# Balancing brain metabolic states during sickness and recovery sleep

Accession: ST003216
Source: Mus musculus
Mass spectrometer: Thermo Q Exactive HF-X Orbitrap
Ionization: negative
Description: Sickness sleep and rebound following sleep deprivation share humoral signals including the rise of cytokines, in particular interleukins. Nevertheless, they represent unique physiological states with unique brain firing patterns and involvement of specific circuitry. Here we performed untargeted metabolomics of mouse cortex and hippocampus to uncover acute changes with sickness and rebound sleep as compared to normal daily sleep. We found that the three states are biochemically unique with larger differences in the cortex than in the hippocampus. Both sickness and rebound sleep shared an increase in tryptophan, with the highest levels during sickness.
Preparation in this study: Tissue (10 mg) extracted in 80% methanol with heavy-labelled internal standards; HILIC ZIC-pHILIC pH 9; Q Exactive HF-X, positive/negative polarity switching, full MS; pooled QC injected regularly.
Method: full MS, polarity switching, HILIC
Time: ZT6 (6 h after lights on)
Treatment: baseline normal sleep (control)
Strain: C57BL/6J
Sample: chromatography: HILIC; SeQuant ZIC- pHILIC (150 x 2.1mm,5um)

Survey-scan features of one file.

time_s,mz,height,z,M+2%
1078,87.7320,2.7e5,-,-
1078,174.9688,2.3e5,-,-
1078,534.8704,2.2e5,-,-
1079,174.9521,9.3e5,-,-
1079,878.8139,3.6e5,-,-
1079,156.9427,2.9e5,-,-
1079,174.9435,2.4e5,-,-
1079,813.7964,2.3e5,-,-
1079,80.9651,2.0e5,-,-
1080,84.0090,1.4e6,-,-
1081,174.9452,1.6e5,-,-
1082,143.1076,3.3e6,-,-
1082,94.9906,2.2e6,-,-
1082,156.9497,2.8e5,-,-
1084,89.0243,1.1e6,1,-
1084,93.0012,9.8e5,-,-
1086,78.9590,3.0e6,-,-
1086,171.1389,1.6e6,-,-
1086,128.0352,9.8e5,-,-
1086,151.0399,7.8e5,-,-
1086,350.9332,2.9e5,-,-
1086,156.9498,2.8e5,-,-
1086,174.0408,2.5e5,-,-
1086,549.8476,1.9e5,-,-
1087,115.0399,1.0e6,-,-
1087,372.8903,3.6e5,-,-
1087,116.9642,3.0e5,-,-
1088,358.9064,5.1e5,-,-
1088,727.7962,1.5e5,1,-
1089,87.0450,3.6e6,-,-
1089,143.1076,3.4e6,-,-
1089,84.0090,1.5e6,-,-
1089,550.8302,5.7e5,1,-
1090,166.9936,1.1e6,-,-
1091,174.9601,1.0e6,-,-
1091,572.8246,1.4e5,-,-
1092,726.7939,1.3e6,-,-
1093,122.0358,2.4e5,-,-
1093,148.0515,2.1e5,-,-
1093,134.0359,2.0e5,-,-
